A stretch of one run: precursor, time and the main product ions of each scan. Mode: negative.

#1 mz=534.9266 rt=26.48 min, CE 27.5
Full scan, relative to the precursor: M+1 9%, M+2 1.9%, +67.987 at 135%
60-100% at m/z 91.9754 / 112.9876.
25-60% at m/z 133.0695 / 176.1591 / 363.1706 / 498.6741.
5-25% at m/z 59.0770.

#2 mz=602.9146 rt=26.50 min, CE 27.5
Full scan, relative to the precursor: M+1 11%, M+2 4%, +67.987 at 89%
60-100% at m/z 91.9731 / 112.9875 / 238.7449.
25-60% at m/z 102.0285 / 166.1093 / 184.8169 / 455.2441 / 458.7677 / 527.1406.

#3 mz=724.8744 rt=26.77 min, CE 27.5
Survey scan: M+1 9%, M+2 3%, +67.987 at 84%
60-100% at m/z 91.9751.
25-60% at m/z 112.9874 / 248.9609 / 287.2460 / 456.6789 / 709.3916.
5-25% at m/z 63.0630.

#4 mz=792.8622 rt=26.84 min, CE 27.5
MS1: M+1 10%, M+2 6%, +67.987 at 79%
60-100% at m/z 91.9778 / 112.9872 / 248.9615.
25-60% at m/z 236.1816 / 398.4560.

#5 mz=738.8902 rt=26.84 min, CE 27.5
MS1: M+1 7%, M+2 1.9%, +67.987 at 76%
60-100% at m/z 91.9725.
25-60% at m/z 163.0213 / 202.2532 / 308.3302 / 442.9681.

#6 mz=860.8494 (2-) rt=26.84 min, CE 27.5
60-100% at m/z 248.9602 / 316.9479.
25-60% at m/z 180.9739 / 737.0707.
5-25% at m/z 126.8971 / 136.3894 / 151.2472 / 168.5689 / 215.2220 / 284.4458 / 356.7865.

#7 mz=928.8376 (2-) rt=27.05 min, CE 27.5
60-100% at m/z 248.9616 / 316.9462.
25-60% at m/z 384.9366.
5-25% at m/z 132.3119 / 180.9749 / 194.4259 / 287.9588 / 325.5689 / 331.0312 / 341.5538 / 537.8760 / 549.0634 / 713.4944 / 746.4006 / 772.9493 / 868.8255 / 1450.7478.

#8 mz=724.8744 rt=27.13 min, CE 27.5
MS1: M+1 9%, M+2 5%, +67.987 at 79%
60-100% at m/z 91.9723 / 91.9783 / 112.9871 / 248.9597.
25-60% at m/z 179.8431 / 196.2096 / 210.8418 / 252.2101 / 694.4001.

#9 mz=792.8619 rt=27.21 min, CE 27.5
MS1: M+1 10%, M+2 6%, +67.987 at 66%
60-100% at m/z 91.9772 / 112.9871.
25-60% at m/z 74.9842 / 89.9450 / 180.9738 / 248.9612 / 687.9517.

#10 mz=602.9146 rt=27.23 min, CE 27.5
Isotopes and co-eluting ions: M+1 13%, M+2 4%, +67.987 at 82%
60-100% at m/z 91.9765.
25-60% at m/z 56.3443 / 58.2899 / 60.2590 / 71.5309 / 72.0579 / 112.9871 / 117.7345 / 160.2113 / 166.6898.

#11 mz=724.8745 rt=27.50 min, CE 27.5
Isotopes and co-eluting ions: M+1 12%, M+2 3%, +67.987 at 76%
60-100% at m/z 91.9750.
25-60% at m/z 123.5803 / 175.4641 / 242.3255 / 248.9607.
5-25% at m/z 56.1631 / 57.3887 / 58.8736 / 64.5101 / 105.1822 / 112.6041 / 203.4719 / 236.4301.

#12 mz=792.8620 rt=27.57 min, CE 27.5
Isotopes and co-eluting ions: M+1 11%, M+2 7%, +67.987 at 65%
60-100% at m/z 91.9774 / 248.9612.
25-60% at m/z 86.8694 / 112.9874 / 220.8088 / 327.6964 / 705.3981.

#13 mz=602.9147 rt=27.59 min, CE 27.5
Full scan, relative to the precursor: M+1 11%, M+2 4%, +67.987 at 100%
60-100% at m/z 91.9720 / 91.9777.
25-60% at m/z 63.9065 / 112.9871 / 304.3157 / 439.8010.

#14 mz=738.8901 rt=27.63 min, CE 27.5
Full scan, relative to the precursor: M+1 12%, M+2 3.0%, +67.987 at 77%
60-100% at m/z 91.9771.
25-60% at m/z 52.0550 / 213.8610 / 471.9017 / 610.4751.

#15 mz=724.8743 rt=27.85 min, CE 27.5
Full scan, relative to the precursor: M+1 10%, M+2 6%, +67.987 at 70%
60-100% at m/z 91.9758.
25-60% at m/z 248.9621 / 439.6799 / 673.8026.
5-25% at m/z 112.9872 / 424.8649.

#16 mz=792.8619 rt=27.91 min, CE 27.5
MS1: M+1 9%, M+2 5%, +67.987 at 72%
60-100% at m/z 91.9735 / 248.9599.
25-60% at m/z 68.9712 / 107.8954 / 112.9874 / 157.0542 / 173.9947 / 311.6743.

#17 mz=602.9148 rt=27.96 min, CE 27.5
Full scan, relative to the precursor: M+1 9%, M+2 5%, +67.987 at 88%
60-100% at m/z 91.9754.
25-60% at m/z 112.9872 / 127.8574 / 145.1058 / 162.0913 / 177.8496 / 265.1003 / 508.0367 / 576.5193.
5-25% at m/z 60.0501.

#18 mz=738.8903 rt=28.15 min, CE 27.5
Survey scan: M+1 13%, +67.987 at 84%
60-100% at m/z 91.9759.
25-60% at m/z 180.9753 / 384.9057.
5-25% at m/z 105.9967 / 112.9873 / 147.1740 / 188.0766 / 511.2231.

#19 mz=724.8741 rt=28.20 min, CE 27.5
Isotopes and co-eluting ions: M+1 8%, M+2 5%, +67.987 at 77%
60-100% at m/z 91.9762 / 112.9875.
25-60% at m/z 91.9338 / 208.0061 / 348.4021 / 443.1278 / 529.8369.

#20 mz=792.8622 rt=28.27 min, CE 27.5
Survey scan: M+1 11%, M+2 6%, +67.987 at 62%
60-100% at m/z 91.9775 / 112.9872 / 248.9600.
25-60% at m/z 72.0650 / 91.9719 / 118.0427 / 180.9731 / 218.0476 / 352.1842.
5-25% at m/z 76.0742.

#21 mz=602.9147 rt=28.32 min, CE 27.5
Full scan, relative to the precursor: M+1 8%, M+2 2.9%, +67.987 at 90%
60-100% at m/z 91.9756.
25-60% at m/z 67.0471 / 104.9715 / 121.0942 / 364.0966 / 548.3521.
5-25% at m/z 55.9143 / 67.0433.

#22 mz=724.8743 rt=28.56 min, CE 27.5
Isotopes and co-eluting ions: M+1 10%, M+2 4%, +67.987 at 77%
60-100% at m/z 91.9743.
25-60% at m/z 112.9872 / 173.0851 / 180.9763 / 224.8847 / 248.9604 / 376.8797 / 424.2710 / 708.2809.
5-25% at m/z 65.9946.

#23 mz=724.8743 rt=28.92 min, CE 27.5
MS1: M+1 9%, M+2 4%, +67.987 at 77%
60-100% at m/z 91.9774 / 112.9874 / 248.9603.
25-60% at m/z 75.9063 / 81.9766 / 92.9605 / 111.9039 / 132.9560 / 195.8533 / 504.9860 / 593.3960.

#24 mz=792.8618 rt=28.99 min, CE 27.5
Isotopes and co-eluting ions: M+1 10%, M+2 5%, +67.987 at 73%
60-100% at m/z 91.9767 / 112.9872 / 248.9605.
25-60% at m/z 76.0559 / 91.9716 / 118.0203 / 125.0301 / 180.9744 / 356.0124 / 421.5140 / 504.1457 / 568.4523.

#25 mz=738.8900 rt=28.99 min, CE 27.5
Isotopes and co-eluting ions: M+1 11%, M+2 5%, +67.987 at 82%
60-100% at m/z 91.9761.
25-60% at m/z 91.9710 / 112.9876 / 557.4535.
5-25% at m/z 58.9608 / 234.9679.

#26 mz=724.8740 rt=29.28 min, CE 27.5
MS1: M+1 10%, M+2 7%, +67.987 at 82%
60-100% at m/z 91.9771 / 112.9874.
25-60% at m/z 190.0117 / 279.2625 / 423.9550 / 609.2587.

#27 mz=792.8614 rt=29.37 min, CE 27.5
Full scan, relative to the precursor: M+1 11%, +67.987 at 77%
60-100% at m/z 91.9758.
25-60% at m/z 112.9870 / 128.9928 / 180.9739 / 237.7671 / 248.9610 / 457.8687.
5-25% at m/z 63.9756 / 138.0963.

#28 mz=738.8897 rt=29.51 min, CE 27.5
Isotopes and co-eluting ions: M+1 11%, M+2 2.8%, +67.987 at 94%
60-100% at m/z 91.9745.
25-60% at m/z 112.9871 / 247.3079 / 433.0680 / 712.9504.

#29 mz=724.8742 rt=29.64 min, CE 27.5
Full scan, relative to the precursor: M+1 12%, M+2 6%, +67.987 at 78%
60-100% at m/z 91.9735 / 91.9793 / 112.9874.
25-60% at m/z 193.8418 / 248.9609 / 373.0356.

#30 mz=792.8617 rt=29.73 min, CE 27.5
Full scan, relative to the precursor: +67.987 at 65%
60-100% at m/z 91.9768.
25-60% at m/z 92.0933 / 112.9869 / 248.9597 / 259.2496 / 380.9429 / 403.8067 / 611.3114 / 663.6371 / 665.2403.
5-25% at m/z 76.9955.

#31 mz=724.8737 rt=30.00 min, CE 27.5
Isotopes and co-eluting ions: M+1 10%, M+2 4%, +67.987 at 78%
60-100% at m/z 91.9727.
25-60% at m/z 75.0246 / 91.9788 / 95.9323 / 100.9417 / 112.9874 / 235.8105 / 246.3073 / 326.2240 / 565.9650.

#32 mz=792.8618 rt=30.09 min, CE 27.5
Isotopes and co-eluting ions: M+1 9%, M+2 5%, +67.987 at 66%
60-100% at m/z 91.9726 / 112.9873 / 248.9603.
25-60% at m/z 71.9457 / 91.9784 / 205.9427 / 216.9023 / 249.7587 / 471.7455 / 630.7020.
5-25% at m/z 55.0151.

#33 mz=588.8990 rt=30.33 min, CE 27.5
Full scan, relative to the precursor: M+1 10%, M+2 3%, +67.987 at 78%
60-100% at m/z 91.9770 / 112.9873.
25-60% at m/z 91.9715 / 163.1338 / 180.9751 / 248.9595 / 258.2358 / 385.2350 / 549.6209.
5-25% at m/z 63.0616.

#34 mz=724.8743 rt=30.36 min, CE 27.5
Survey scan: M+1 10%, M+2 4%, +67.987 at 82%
60-100% at m/z 91.9716 / 91.9777.
25-60% at m/z 112.9873 / 143.8139 / 248.9593.

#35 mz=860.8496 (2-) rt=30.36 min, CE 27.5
60-100% at m/z 248.9606 / 316.9479.
5-25% at m/z 163.3049 / 168.6548 / 172.8621 / 173.1559 / 180.9735 / 203.8894 / 246.8369 / 299.7427 / 311.2303 / 384.9346 / 393.9909 / 394.0450 / 444.5853 / 581.5151.

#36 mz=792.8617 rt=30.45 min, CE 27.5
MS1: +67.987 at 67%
60-100% at m/z 91.9771.
25-60% at m/z 112.9867 / 188.9303 / 239.8156 / 440.1751 / 460.1432.

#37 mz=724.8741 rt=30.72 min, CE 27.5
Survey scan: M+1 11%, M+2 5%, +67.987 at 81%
60-100% at m/z 91.9769 / 112.9874.
25-60% at m/z 198.0646 / 248.9604 / 315.2752 / 555.8427.

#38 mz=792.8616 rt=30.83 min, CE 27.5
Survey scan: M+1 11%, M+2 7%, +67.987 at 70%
60-100% at m/z 91.9776 / 112.9872 / 248.9600.
25-60% at m/z 58.9632 / 58.9797 / 209.2014.

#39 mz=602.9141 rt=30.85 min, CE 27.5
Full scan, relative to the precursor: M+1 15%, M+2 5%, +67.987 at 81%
60-100% at m/z 91.9747.
25-60% at m/z 54.9036 / 57.2438 / 62.7317 / 73.7363 / 98.1968 / 100.5372 / 105.1030 / 119.4591 / 128.1863 / 129.4747 / 210.2759.

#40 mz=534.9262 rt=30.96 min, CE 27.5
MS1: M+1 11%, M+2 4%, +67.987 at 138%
60-100% at m/z 91.9754.
25-60% at m/z 112.9873 / 123.1388 / 491.4993.

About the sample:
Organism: Mus musculus
MS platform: Thermo Q Exactive Orbitrap
Material: blood plasma
Treatment: dimethyl fumarate
Medium: linoleic acid-enriched diet
Run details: chromatography: Reversed phase; Thermo Acclaim C30 (150 x 2.1mm,3um); diet: LA; sample source: Plasma
Project: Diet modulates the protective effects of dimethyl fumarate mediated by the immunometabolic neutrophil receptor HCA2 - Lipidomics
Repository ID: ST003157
